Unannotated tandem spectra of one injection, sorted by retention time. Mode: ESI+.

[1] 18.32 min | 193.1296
m/z       rel_int
===================
91.0533   9
105.0702  21
107.0493  11
109.1037  12
119.0861  10
133.0643  100
133.1012  10
147.1169  73
175.1115  71
193.1261  24

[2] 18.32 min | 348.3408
m/z       rel_int
===================
87.0510   16
177.1618  16
230.1494  19
239.2345  100
248.1528  25
290.1572  50
313.2740  70
314.2871  29
331.3019  23
332.3083  22

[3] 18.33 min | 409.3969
m/z       rel_int
===================
95.0851   46
109.1008  61
123.1167  34
137.1325  41
149.1324  53
163.1481  46
191.1797  100
203.1801  35
205.1950  72
219.2107  93

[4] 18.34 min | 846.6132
m/z       rel_int
===================
177.1277  88
277.1587  23
279.1748  66
295.1697  97
296.1729  21
313.1801  100
337.1797  24
355.1903  98
356.1935  22
635.4292  47

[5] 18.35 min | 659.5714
m/z       rel_int
===================
88.0747   11
135.1187  8
153.0038  11
171.0140  16
391.3051  21
409.3828  39
410.3778  7
643.5869  100
644.5873  38
645.5807  11

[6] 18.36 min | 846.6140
m/z       rel_int
===================
177.1279  78
277.1577  22
279.1744  61
295.1694  81
313.1800  91
337.1798  24
355.1903  100
356.1937  23
635.4279  50
636.4322  20

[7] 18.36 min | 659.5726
m/z       rel_int
===================
88.0771   14
155.0192  10
171.0155  18
191.1819  12
227.2005  7
391.3070  24
409.3796  30
643.5860  100
644.5909  21
645.5907  8

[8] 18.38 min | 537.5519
m/z       rel_int
===================
271.2796  1
281.2956  65
282.2811  55
283.2841  12
284.2836  1
299.3054  100
300.3090  23
301.3114  3
327.3345  2
519.5261  2

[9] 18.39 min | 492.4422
m/z       rel_int
===================
171.0127  3
223.1178  4
239.1142  3
457.3864  10
458.3910  4
474.4127  3
475.3996  100
476.4004  40
477.4033  11
490.4135  3

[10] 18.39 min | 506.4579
m/z       rel_int
===================
237.1334  2
471.4006  9
472.4041  3
474.4218  4
475.4025  4
489.4146  100
489.4959  2
490.4169  42
491.4193  15
492.4179  1

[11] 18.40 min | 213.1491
m/z       rel_int
===================
111.0396  14
129.0479  71
131.0295  10
145.0430  100
146.0479  12
179.0972  26
195.1307  67
196.1353  31
197.1130  23
198.1072  14

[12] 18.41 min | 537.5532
m/z       rel_int
===================
253.2654  1
271.2721  2
281.2949  64
282.2809  61
283.2815  10
299.3061  100
300.3085  21
301.3125  2
519.5226  3

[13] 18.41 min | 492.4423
m/z       rel_int
===================
153.0036  2
171.0130  4
223.1178  3
239.1112  3
457.3884  8
458.3902  3
474.4069  3
475.3989  100
476.4006  35
477.3992  13

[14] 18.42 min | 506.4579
m/z       rel_int
===================
169.0398  1
237.1339  2
471.4032  8
472.4032  2
474.4137  3
475.4081  3
489.4150  100
490.4168  40
491.4176  12
492.4185  1

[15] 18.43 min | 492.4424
m/z       rel_int
===================
171.0143  3
223.1201  3
239.1117  2
457.3906  8
458.3901  3
474.4089  4
475.3995  100
476.4013  41
476.4720  2
477.3983  11

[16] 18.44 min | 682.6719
m/z       rel_int
===================
109.1006  27
191.1796  56
205.1964  18
217.1951  20
239.0546  53
271.2419  17
313.1299  18
409.3823  100
410.3849  38
425.2524  36

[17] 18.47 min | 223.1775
m/z       rel_int
===================
93.0687   43
95.0831   20
107.0852  31
135.0819  33
149.0956  49
163.1492  100
167.1052  19
187.1482  28
189.1324  23
205.1586  79

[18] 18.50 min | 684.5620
m/z       rel_int
===================
191.1793  19
221.0453  14
239.0558  100
257.0658  39
295.1178  42
313.1284  99
314.1320  17
409.3838  35
410.3835  16
425.2540  26

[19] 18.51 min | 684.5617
m/z       rel_int
===================
149.0613  12
191.1800  15
221.0441  14
239.0556  100
257.0662  66
295.1166  23
313.1284  57
369.1898  20
409.3829  34
425.2543  25

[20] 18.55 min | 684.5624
m/z       rel_int
===================
221.0448  28
239.0555  100
241.0708  68
257.0667  50
297.1331  41
313.1284  72
315.1438  43
425.2527  54
427.2665  25
537.3787  25

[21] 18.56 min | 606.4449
m/z       rel_int
===================
133.0834  12
133.1079  11
163.1174  19
175.1431  12
205.1243  11
219.1732  100
415.1790  24
471.2431  22
563.2300  56
564.2430  20

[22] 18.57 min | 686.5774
m/z       rel_int
===================
169.0498  11
221.0443  13
239.0548  27
241.0711  100
242.0748  10
297.1334  56
313.1298  19
315.1441  58
425.2528  14
427.2693  35

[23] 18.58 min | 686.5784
m/z       rel_int
===================
169.0490  10
197.0805  10
239.0551  15
241.0713  100
242.0746  10
297.1335  53
313.1283  12
315.1438  56
316.1472  9
427.2678  34

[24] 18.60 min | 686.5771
m/z       rel_int
===================
169.0501  11
197.0816  8
239.0569  10
241.0714  100
242.0747  13
259.0799  14
297.1333  36
315.1440  39
371.2054  8
427.2688  23

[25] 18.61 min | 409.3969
m/z       rel_int
===================
95.0848   44
109.1005  56
123.1166  35
137.1322  38
149.1326  50
163.1479  42
191.1797  83
203.1796  44
205.1957  82
219.2111  100

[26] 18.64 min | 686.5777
m/z       rel_int
===================
221.0448  16
239.0547  13
241.0715  100
242.0750  11
259.0808  12
297.1343  39
313.1284  11
315.1441  50
425.2531  14
427.2690  29

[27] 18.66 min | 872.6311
m/z       rel_int
===================
203.1433  86
277.1594  24
279.1747  59
295.1694  90
313.1805  100
337.1805  27
355.1903  96
356.1930  22
635.4298  67
636.4322  29

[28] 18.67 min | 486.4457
m/z       rel_int
===================
123.1157  6
137.1320  6
191.1823  13
203.1809  9
205.1961  16
217.1954  12
219.2110  16
409.3834  100
410.3853  28
469.4022  8

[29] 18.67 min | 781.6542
m/z       rel_int
===================
290.1387  11
297.0979  10
334.1291  10
336.1445  100
337.1483  17
353.1586  11
354.1552  10
392.2066  45
410.2177  36
522.3421  31

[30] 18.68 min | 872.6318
m/z       rel_int
===================
203.1438  79
277.1598  24
279.1750  69
295.1700  89
313.1799  93
337.1809  27
355.1915  100
356.1930  22
635.4312  62
636.4359  29

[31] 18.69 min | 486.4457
m/z       rel_int
===================
191.1797  12
203.1796  13
205.1954  17
217.1956  10
219.2108  17
271.2411  5
409.3836  100
410.3857  31
411.3881  5
469.4128  5

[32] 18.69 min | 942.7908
m/z       rel_int
===================
280.2658  13
465.4316  43
466.4342  12
744.6867  14
762.6965  82
763.6997  36
764.7042  7
780.7070  100
781.7104  45
782.7122  11

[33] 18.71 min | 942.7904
m/z       rel_int
===================
280.2665  10
465.4307  38
466.4354  14
744.6899  11
762.6978  82
763.7001  41
764.7086  10
780.7070  100
781.7100  52
782.7137  11

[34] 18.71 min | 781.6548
m/z       rel_int
===================
290.1404  14
336.1454  100
337.1480  22
353.1598  13
354.1537  12
392.2079  42
393.2091  11
410.2188  31
466.2803  12
522.3433  30

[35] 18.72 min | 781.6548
m/z       rel_int
===================
297.0992  12
336.1444  100
337.1480  19
353.1588  12
354.1556  13
392.2065  42
393.2102  11
410.2191  30
522.3411  32
578.4053  12

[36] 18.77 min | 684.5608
m/z       rel_int
===================
149.0597  9
239.0555  100
240.0582  12
241.0715  10
295.1187  17
313.1269  13
409.3828  15
425.2501  10
481.3147  8
537.3806  9

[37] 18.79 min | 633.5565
m/z       rel_int
===================
163.1503  8
167.1067  8
177.1627  18
191.1814  12
205.1955  10
219.2104  7
223.1720  11
231.2111  6
409.3831  100
410.3875  15

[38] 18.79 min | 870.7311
m/z       rel_int
===================
203.1432  11
279.1739  10
295.1696  10
313.1805  13
355.1907  10
635.4254  6
690.6377  13
708.6501  100
709.6526  51
710.6555  9

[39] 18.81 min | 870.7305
m/z       rel_int
===================
203.1435  18
279.1743  18
295.1702  20
313.1801  24
355.1913  24
635.4302  14
690.6389  8
708.6488  100
709.6525  49
710.6544  9

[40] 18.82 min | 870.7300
m/z       rel_int
===================
203.1436  48
277.1591  14
279.1748  44
295.1696  48
313.1799  60
337.1801  15
355.1907  59
635.4285  35
708.6499  100
709.6522  52

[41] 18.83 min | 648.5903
m/z       rel_int
===================
153.0912  13
163.1482  22
167.1076  14
205.1605  27
205.1943  11
223.1698  100
224.1729  16
229.1951  28
409.3828  78
410.3850  26

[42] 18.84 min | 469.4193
m/z       rel_int
===================
109.1007  20
149.1325  22
163.1483  29
191.1799  100
192.1836  18
205.1961  22
217.1965  25
219.2117  41
409.3836  70
410.3875  27

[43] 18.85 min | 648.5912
m/z       rel_int
===================
137.1320  11
163.1483  22
203.1804  14
205.1587  28
205.1960  11
223.1700  100
224.1729  17
229.1960  21
409.3825  75
410.3865  27

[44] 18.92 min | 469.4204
m/z       rel_int
===================
135.1165  20
149.1325  26
163.1485  29
191.1801  100
203.1798  24
205.1959  25
217.1955  26
219.2112  53
409.3828  91
410.3859  34

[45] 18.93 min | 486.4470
m/z       rel_int
===================
109.1007  9
149.1325  17
191.1801  52
203.1802  13
205.1956  25
217.1959  19
219.2108  14
409.3833  100
410.3864  35
469.4032  13

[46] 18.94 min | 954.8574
m/z       rel_int
===================
149.1326  10
163.1483  7
191.1805  36
205.1959  12
217.1960  18
219.2115  23
409.3843  100
410.3872  30
469.4050  67
470.4077  22

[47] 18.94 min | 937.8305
m/z       rel_int
===================
109.1007  5
149.1326  9
191.1803  33
203.1800  5
205.1957  14
217.1961  17
219.2109  7
409.3843  100
410.3866  31
469.4044  6

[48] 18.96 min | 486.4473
m/z       rel_int
===================
109.1007  11
149.1326  15
191.1803  52
203.1801  14
205.1957  27
217.1958  20
219.2113  13
409.3840  100
410.3871  35
469.4043  14

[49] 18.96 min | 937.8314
m/z       rel_int
===================
109.1010  5
149.1327  9
191.1805  35
192.1835  5
205.1959  14
217.1960  19
219.2114  7
409.3843  100
410.3865  32
469.4041  7

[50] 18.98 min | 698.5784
m/z       rel_int
===================
181.0511  17
209.0815  10
253.0718  100
254.0749  15
271.0822  11
309.1339  33
310.1365  7
327.1443  51
328.1481  7
439.2683  24

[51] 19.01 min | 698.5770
m/z       rel_int
===================
163.0764  7
181.0499  15
209.0817  11
253.0718  100
254.0743  15
271.0812  16
309.1344  34
327.1441  46
328.1485  7
439.2698  22

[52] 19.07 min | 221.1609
m/z       rel_int
===================
95.0839   30
105.0684  35
107.0463  21
119.0850  33
133.0630  100
133.0998  24
147.0811  27
161.1336  18
175.1480  81
203.1426  85

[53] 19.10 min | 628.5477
m/z       rel_int
===================
149.1315  10
191.1796  100
192.1830  14
203.1795  11
217.1947  16
233.1899  9
425.3780  85
426.3804  26
443.3897  17
593.4885  9

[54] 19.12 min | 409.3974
m/z       rel_int
===================
95.0848   50
109.1005  56
123.1164  37
137.1323  100
149.1326  45
163.1483  40
191.1797  66
203.1795  36
205.1955  56
219.2110  65

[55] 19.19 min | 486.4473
m/z       rel_int
===================
109.1005  7
149.1322  11
191.1800  48
192.1823  7
203.1792  11
205.1955  26
217.1956  10
409.3830  100
410.3859  34
411.3887  6

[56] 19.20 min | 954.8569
m/z       rel_int
===================
191.1798  28
192.1824  5
203.1796  5
205.1951  11
409.3826  100
410.3861  34
411.3863  4
469.4021  4
486.4287  13
487.4327  4

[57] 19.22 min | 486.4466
m/z       rel_int
===================
109.0999  7
149.1324  10
191.1793  45
192.1826  8
203.1801  10
205.1949  25
217.1952  8
409.3821  100
410.3849  38
411.3888  6

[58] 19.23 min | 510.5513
m/z       rel_int
===================
97.1019   1
452.4809  4
473.4132  2
491.4171  28
492.4203  9
493.3521  2
493.3669  3
493.4215  6
508.5107  2
508.5788  100

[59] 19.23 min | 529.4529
m/z       rel_int
===================
109.1003  11
149.1313  14
191.1801  47
192.1842  7
203.1825  7
205.1927  24
217.1941  11
409.3811  100
410.3849  43
469.4039  6

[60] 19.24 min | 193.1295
m/z       rel_int
===================
105.0688  25
107.0509  9
107.0857  16
109.1010  6
133.0645  100
134.0699  14
147.1158  65
151.0772  6
175.1127  86
176.1131  9

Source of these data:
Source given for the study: eudicotyledons
MS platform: Maxis II q-TOF
Preparation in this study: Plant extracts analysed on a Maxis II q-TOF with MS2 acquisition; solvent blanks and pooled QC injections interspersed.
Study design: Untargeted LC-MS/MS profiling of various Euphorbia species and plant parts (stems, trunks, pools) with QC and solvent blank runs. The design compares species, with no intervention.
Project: Various plant parts
